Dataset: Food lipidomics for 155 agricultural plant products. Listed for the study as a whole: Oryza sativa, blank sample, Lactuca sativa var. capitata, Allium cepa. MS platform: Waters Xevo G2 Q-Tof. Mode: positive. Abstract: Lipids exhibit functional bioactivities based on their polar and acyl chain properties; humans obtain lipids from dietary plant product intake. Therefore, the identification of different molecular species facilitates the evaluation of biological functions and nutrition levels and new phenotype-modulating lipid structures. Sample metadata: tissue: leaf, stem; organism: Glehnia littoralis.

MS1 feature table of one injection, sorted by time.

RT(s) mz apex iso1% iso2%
715 1064.000 8.6e2 - -
715 1113.031 4.7e2 52 -
715 983.933 4.1e2 - -
715 1408.374 3.2e2 - -
715 183.144 6.1e2 - -
715 114.091 4.7e2 - -
715 279.170 2.9e2 - -
715 279.150 2.7e2 - -
715 982.943 4.6e2 - -
715 279.160 4.5e2 - -
715 714.527 2.8e2 - -
716 1449.360 7.5e2 - -
716 1065.011 3.7e2 - -
716 429.369 5.3e2 - -
716 1063.990 4.3e2 - -
716 158.157 2.6e2 - -
716 1153.087 6.1e2 35 -
716 171.142 4.3e2 - -
716 1408.318 4.2e2 - -
716 758.578 3.5e2 76 -
716 190.957 7.6e2 - -
716 1113.014 3.2e2 - -
716 982.900 2.7e2 - -
717 1062.997 8.1e2 - -
717 871.568 5.3e2 62 -
717 219.176 3.6e2 - -
717 1062.982 7.9e2 - -
717 690.505 5.0e2 21 -
717 171.153 2.9e2 - -
717 285.208 2.6e2 - -
717 1391.170 5.3e2 - -
717 1065.003 4.5e2 - -
718 759.566 2.9e2 - -
718 118.086 5.1e2 - -
718 338.339 3.3e2 - -
718 836.761 2.7e2 - -
718 1409.350 7.8e2 - -
718 1449.401 2.9e2 - -
719 1408.349 4.7e2 - -
719 139.122 4.5e2 - -
719 169.127 4.2e2 - -
719 121.123 3.8e2 - -
719 206.151 2.6e2 - -
719 1064.012 4.1e2 - -
719 171.132 4.0e2 - -
719 758.554 4.4e2 - -
720 170.130 1.1e3 - -
720 125.107 5.2e2 - -
720 427.375 6.2e2 - -
720 167.033 5.0e2 - -
720 758.582 4.7e2 - -
720 1387.270 4.0e2 - -
721 392.283 5.0e2 - -
721 1407.354 3.0e2 - -
721 114.092 4.3e2 - -
721 158.155 3.1e2 - -
721 1063.990 4.6e2 - -
721 118.084 3.8e2 - -
721 1314.866 3.4e2 - -
721 279.162 6.0e2 - -
721 156.117 3.9e2 - -
722 1064.015 6.2e2 - -
722 427.390 2.8e2 - -
722 199.172 2.6e2 - -
722 151.120 3.1e2 - -
722 188.955 1.2e3 - -
722 338.342 3.5e2 - -
722 1449.395 3.0e2 - -
723 217.105 3.7e2 - -
723 102.089 3.4e2 - -
723 206.156 5.9e2 - -
723 128.109 4.8e2 - -
723 1315.870 4.3e2 - -
723 392.296 3.7e2 - -
723 1063.980 3.0e2 - -
723 1063.008 5.1e2 - -
723 758.563 3.5e2 - -
723 279.170 2.9e2 - -
724 139.039 2.8e2 - -
724 1298.230 2.7e2 - -
724 139.120 3.8e2 - -
724 714.495 3.3e2 - -
725 1409.350 3.9e2 - -
725 190.955 7.0e2 - -
725 427.375 5.8e2 - -
725 171.152 4.1e2 - -
725 111.080 3.3e2 - -
726 147.935 5.4e2 - -
726 155.115 5.1e2 - -
726 279.153 4.4e2 - -
726 137.105 3.1e2 - -
726 199.171 3.4e2 - -
726 139.124 4.0e2 - -
726 1366.295 2.7e2 - -
727 1408.312 3.5e2 - -
727 198.162 3.5e2 - -
727 766.649 3.3e2 - -
727 1388.275 2.7e2 - -
727 391.276 1.8e3 - -
727 171.148 6.4e2 - -
727 169.137 5.7e2 - -
727 758.577 3.8e2 - -
727 1388.301 3.1e2 - -
728 129.106 6.4e2 - -
728 1298.259 4.8e2 - -
728 392.288 4.6e2 - -
728 151.122 4.7e2 - -
728 251.185 2.7e2 - -
728 427.380 5.4e2 - -
729 301.214 5.4e2 - -
729 207.153 3.6e2 - -
729 155.122 3.0e2 - -
729 391.282 1.6e3 - -
729 167.036 4.5e2 - -
729 1297.232 3.7e2 - -
730 149.930 8.7e2 - -
730 111.091 8.7e2 - -
730 1407.337 4.3e2 - -
730 114.088 4.1e2 - -
730 198.166 3.5e2 - -
730 169.130 1.6e3 - -
730 1299.232 3.2e2 - -
730 759.573 2.8e2 - -
731 427.372 5.8e2 - -
731 190.958 8.0e2 - -
731 690.490 7.1e2 - -
731 391.286 1.2e3 - -
731 125.105 5.3e2 - -
731 893.538 3.4e2 - -
731 170.120 3.9e2 - -
731 871.567 3.0e2 - -
732 167.032 2.8e2 - -
732 183.148 4.9e2 - -
732 301.215 4.1e2 - -
732 338.343 3.1e2 - -
732 190.959 9.0e2 - -
732 207.160 5.3e2 - -
733 1297.235 5.7e2 - -
733 151.121 3.0e2 - -
733 125.109 4.4e2 - -
734 114.091 3.6e2 - -
734 128.111 3.3e2 - -
734 170.129 1.2e3 - -
734 169.131 7.9e2 - -
734 279.158 6.1e2 - -
734 338.336 3.2e2 - -
734 1366.291 2.6e2 - -
734 149.025 1.1e3 - -
734 125.104 4.8e2 - -
735 137.108 3.4e2 - -
735 427.377 7.5e2 - -
735 171.152 5.8e2 - -
735 1298.246 3.1e2 - -
735 934.945 5.3e2 - -
735 392.289 3.4e2 - -
735 872.574 3.2e2 - -
736 1408.358 3.6e2 - -
736 195.124 2.6e2 - -
736 129.103 5.4e2 - -
736 121.123 2.8e2 - -
736 871.558 2.6e2 - -
737 209.083 4.1e2 - -
737 535.437 2.7e2 - -
737 1408.327 5.3e2 - -
737 142.123 3.9e2 - -
737 167.035 5.2e2 - -
737 392.285 4.9e2 - -
737 155.121 4.8e2 - -
737 213.186 2.9e2 - -
737 1206.087 4.2e2 17 -
737 187.126 2.9e2 - -
737 1205.062 2.8e2 - -
738 169.136 8.9e2 - -
738 690.486 5.5e2 - -
738 758.569 5.3e2 - -
738 171.151 4.3e2 - -
738 690.500 4.2e2 - -
738 156.138 2.6e2 - -
738 871.574 7.0e2 - -
738 535.431 3.4e2 55 -
738 251.190 2.7e2 - -
739 190.949 7.8e2 - -
739 171.145 7.0e2 - -
739 151.124 3.3e2 - -
739 198.155 2.9e2 - -
739 228.198 2.8e2 - -
739 1323.243 3.4e2 - -
739 279.154 3.1e2 - -
739 219.176 3.1e2 - -
739 893.543 2.8e2 - -
740 392.274 4.1e2 - -
740 155.118 4.3e2 - -
740 450.343 3.6e2 - -
740 1298.229 2.7e2 - -
741 338.341 3.0e2 - -
741 279.161 4.5e2 - -
741 1052.004 2.9e2 - -
741 1048.990 2.8e2 - -
742 149.932 1.2e3 - -
742 125.108 3.9e2 - -
